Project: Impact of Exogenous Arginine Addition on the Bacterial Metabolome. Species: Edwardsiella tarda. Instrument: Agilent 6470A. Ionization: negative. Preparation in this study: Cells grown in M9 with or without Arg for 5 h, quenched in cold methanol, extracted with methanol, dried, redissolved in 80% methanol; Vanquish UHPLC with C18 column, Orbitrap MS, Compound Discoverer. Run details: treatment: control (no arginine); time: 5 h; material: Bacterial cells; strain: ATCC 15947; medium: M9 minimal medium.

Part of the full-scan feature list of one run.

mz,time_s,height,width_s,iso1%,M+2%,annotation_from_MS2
858.4992,577,2.3e7,10,30,-,
109.0635,577,2.1e7,33,-,-,
637.3108,577,1.8e7,27,-,-,
185.0209,577,1.2e7,24,-,-,
900.5384,577,9.9e6,9,47,-,
109.0659,577,8.9e6,20,-,-,
436.2985,577,8.4e6,22,-,-,
582.3024,577,8.3e6,13,29,-,C26H49NO11P-
269.2389,578,1.5e7,20,-,-,
857.4958,579,5.2e7,11,-,-,
267.2492,579,6.8e6,20,-,-,
435.3069,580,2.6e7,14,-,-,
435.2060,580,2.0e7,30,-,-,
437.9785,580,2.5e7,4,-,-,
435.4202,581,4.9e7,7,21,4,
432.5495,581,2.4e7,4,-,-,
436.0863,582,9.0e6,3,112,-,
437.9824,583,2.0e7,2,-,-,
432.5461,583,1.9e7,2,-,-,
435.3181,584,1.1e7,5,18,-,
375.2738,584,9.8e6,4,22,-,
435.1758,584,9.4e6,7,22,-,
435.1871,585,1.2e7,6,-,-,
436.0939,585,7.3e6,6,-,-,
253.2167,586,2.0e7,10,19,-,
435.4132,586,3.2e7,4,-,-,
432.5628,587,8.3e6,3,-,-,
437.9655,587,7.9e6,2,-,-,
435.4304,589,1.8e7,2,-,-,
581.5263,589,9.6e6,12,-,-,
435.1958,590,1.2e7,3,-,-,
435.4196,591,3.8e7,6,20,5,
435.0958,591,1.6e7,4,-,-,
409.2363,591,7.8e6,12,31,-,
435.3171,592,9.0e6,3,-,-,
375.2744,593,5.9e7,4,25,4,
132.9221,593,2.1e7,49,-,-,
365.2456,593,9.9e6,4,23,33,
130.9429,594,1.0e8,40,-,-,
100.9322,594,2.7e7,25,-,-,
116.9194,594,9.7e6,56,-,-,
492.3104,595,8.4e8,5,29,5,
295.2635,595,4.6e7,5,20,2,
123.0773,595,8.9e6,5,-,-,
423.2528,595,8.4e8,6,25,5,
255.2325,595,9.7e7,5,16,2,
105.8128,595,9.2e6,5,-,-,
928.5696,596,3.5e7,5,48,14,
859.5116,596,3.0e7,5,52,12,
491.2381,596,1.7e7,7,-,-,
506.3237,596,1.3e7,4,25,-,
435.2376,598,1.1e8,3,-,-,
435.4127,598,3.1e7,2,19,-,
871.5121,599,1.3e8,12,49,14,
437.9821,599,1.7e7,3,-,-,
432.5471,599,1.7e7,3,-,-,
435.4312,599,1.4e7,3,-,-,
480.3082,600,2.3e7,4,29,-,
503.2385,601,1.5e8,12,24,-,
605.3558,601,7.0e6,4,-,-,
435.0771,601,3.2e7,11,-,-,
435.1960,601,1.3e7,7,-,-,
435.2882,602,4.1e7,3,21,-,
893.4939,602,2.0e7,10,46,13,
535.1758,602,8.8e6,16,-,-,
435.3074,602,1.9e7,3,-,-,
112.9842,602,3.2e7,10,-,-,
435.4323,603,9.8e6,4,-,-,
435.0849,603,3.6e7,5,19,4,
505.2432,603,7.8e6,10,-,-,
435.0946,604,1.8e7,2,-,-,
432.5479,604,1.5e7,2,-,-,
100.9322,605,2.1e7,2,-,-,
435.4101,605,1.9e7,5,-,-,
928.5699,606,6.0e7,6,50,15,
100.9322,606,2.1e7,2,-,-,
985.6276,606,1.5e7,4,60,18,
435.2882,607,3.5e7,4,-,-,
492.3097,607,1.1e9,5,31,5,
560.2968,607,3.3e7,7,32,7,
295.2635,607,2.1e7,5,22,3,
123.0773,607,1.2e7,5,-,-,
100.9322,609,2.0e7,2,-,-,
435.0913,609,2.0e7,2,-,-,
506.3239,609,1.8e7,5,28,7,
509.2876,609,1.2e7,18,-,-,
435.2376,610,7.1e7,4,-,-,
435.0834,610,2.4e7,3,20,-,
325.2379,612,8.3e6,4,25,-,
480.3083,613,3.4e7,4,25,5,
571.2258,614,2.3e7,17,24,-,
435.4191,614,2.0e7,4,-,-,
639.2141,614,1.0e7,16,29,-,
100.9323,615,2.3e7,6,-,-,
432.5459,617,7.0e6,4,-,-,
437.9831,617,6.7e6,4,-,-,
335.2199,620,2.6e7,5,19,2,
435.0883,624,8.9e6,2,-,-,
355.1575,625,9.7e6,5,22,-,
533.4540,625,7.2e6,4,37,-,
255.2330,626,1.1e8,5,18,1,
323.2200,626,4.1e7,5,17,2,C17H32NaO4-
403.2250,630,9.4e6,24,-,-,
424.2557,630,6.5e7,21,-,-,
463.2459,630,1.9e7,17,25,-,
491.2385,633,2.3e7,19,-,-,
403.3063,634,4.4e7,5,25,4,
449.2680,639,2.1e8,16,28,5,C22H42O7P-
281.2485,639,3.5e7,10,20,2,
517.2542,639,2.2e7,16,23,5,C23H43NaO9P-
130.9430,641,1.4e8,44,-,-,
113.9250,642,8.0e6,4,-,-,
132.9223,643,4.6e7,9,-,-,
130.9431,643,1.9e8,6,-,-,
115.9196,643,1.8e8,8,0,3,
100.9325,643,5.0e7,9,-,-,
131.9431,643,2.4e7,8,8,-,
116.9196,643,2.3e7,8,6,-,
128.9485,643,1.0e7,8,-,-,
101.9324,643,7.0e6,8,-,-,
403.3074,644,1.5e8,5,27,4,
110.9746,644,2.3e7,8,-,-,
393.2776,644,1.4e7,5,20,29,
457.2256,644,1.1e7,5,29,5,
115.9216,645,9.9e6,8,-,-,
512.2882,651,9.3e6,31,20,-,
112.9845,655,9.0e7,64,-,-,
248.9604,655,3.2e7,58,5,-,
316.9479,656,3.1e7,55,-,-,
384.9352,656,1.9e7,53,-,-,
452.9222,657,1.5e7,53,-,-,
588.8975,657,8.3e6,47,-,-,
130.9430,661,6.5e7,22,-,-,
449.2679,663,1.9e8,12,28,5,C22H42O7P-
473.2830,663,5.8e7,11,31,5,C28H42O4P-
517.2546,663,3.0e7,11,25,5,C23H43NaO9P-
585.2421,663,8.8e6,11,29,6,
520.9096,668,1.1e7,52,-,-,
180.9722,671,1.9e7,60,-,-,
295.2640,672,1.7e7,4,19,2,
130.9430,675,6.8e7,5,-,-,
523.3042,676,3.2e7,11,29,5,
419.2388,677,6.9e6,5,22,-,
283.2645,677,5.2e7,5,21,2,
351.2516,677,2.1e7,5,20,3,
112.9845,678,8.9e7,21,3,-,
130.9431,679,7.1e7,4,-,-,
446.9054,684,8.3e6,17,9,-,
378.9182,689,1.8e7,27,-,-,
310.9310,692,2.3e7,30,-,-,
174.9590,693,9.1e6,21,-,-,
440.8885,695,1.6e7,27,-,-,
508.8757,695,9.5e6,25,11,-,
570.8466,695,7.0e6,25,-,-,
502.8590,700,7.6e6,25,-,-,
523.3046,708,4.8e7,8,27,5,
661.2288,712,6.9e6,7,-,-,
295.2643,714,5.2e7,7,20,2,
463.2836,714,5.3e8,7,26,5,
531.2703,714,3.7e7,7,27,5,
593.2410,714,1.9e7,7,28,6,
